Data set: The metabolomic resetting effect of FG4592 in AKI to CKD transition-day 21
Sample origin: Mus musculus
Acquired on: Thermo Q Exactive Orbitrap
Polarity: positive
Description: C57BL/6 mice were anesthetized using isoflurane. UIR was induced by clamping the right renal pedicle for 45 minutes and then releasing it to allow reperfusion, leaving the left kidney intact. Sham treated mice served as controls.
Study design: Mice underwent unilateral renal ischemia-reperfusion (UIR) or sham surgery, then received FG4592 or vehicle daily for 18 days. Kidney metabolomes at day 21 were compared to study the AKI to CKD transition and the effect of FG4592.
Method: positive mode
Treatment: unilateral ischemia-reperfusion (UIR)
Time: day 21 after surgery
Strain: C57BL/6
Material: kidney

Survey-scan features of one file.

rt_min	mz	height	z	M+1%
12.26	158.1	5.6e5	1	20
12.26	498.3	3.9e5	-	-
12.26	439.3	3.5e5	-	-
12.26	317.3	3.2e5	-	-
12.28	142.0	1.1e6	-	-
12.28	156.1	8.4e5	-	-
12.28	128.1	7.9e5	-	-
12.28	151.1	5.3e5	-	-
12.28	181.1	3.8e5	-	-
12.28	185.1	3.3e5	-	-
12.28	546.3	2.9e5	-	-
12.28	198.2	1.9e5	-	-
12.31	231.2	2.8e6	-	-
12.31	144.1	6.3e5	-	-
12.31	599.5	6.2e5	-	-
12.31	526.3	5.6e5	-	-
12.31	143.0	5.2e5	-	-
12.31	458.2	4.5e5	-	-
12.31	343.2	3.5e5	-	-
12.31	131.1	3.5e5	-	-
12.31	92.7	3.5e5	-	-
12.31	482.4	3.1e5	1	39
12.31	779.4	2.0e5	-	-
12.33	338.2	7.6e5	-	-
12.33	508.4	4.4e5	-	-
12.33	356.3	3.5e5	-	-
12.33	121.1	3.2e5	-	-
12.33	152.1	2.4e5	-	-
12.36	385.3	2.9e6	-	-
12.36	101.1	1.8e6	-	-
12.36	84.0	1.5e6	-	-
12.36	132.5	1.5e6	-	-
12.36	88.1	6.7e5	-	-
12.36	158.1	4.2e5	-	-
12.36	191.1	4.0e5	-	-
12.36	186.1	2.7e5	-	-
12.38	132.1	2.4e6	-	-
12.38	144.1	1.2e6	-	-
12.38	104.1	1.2e6	-	-
12.38	124.0	5.9e5	-	-
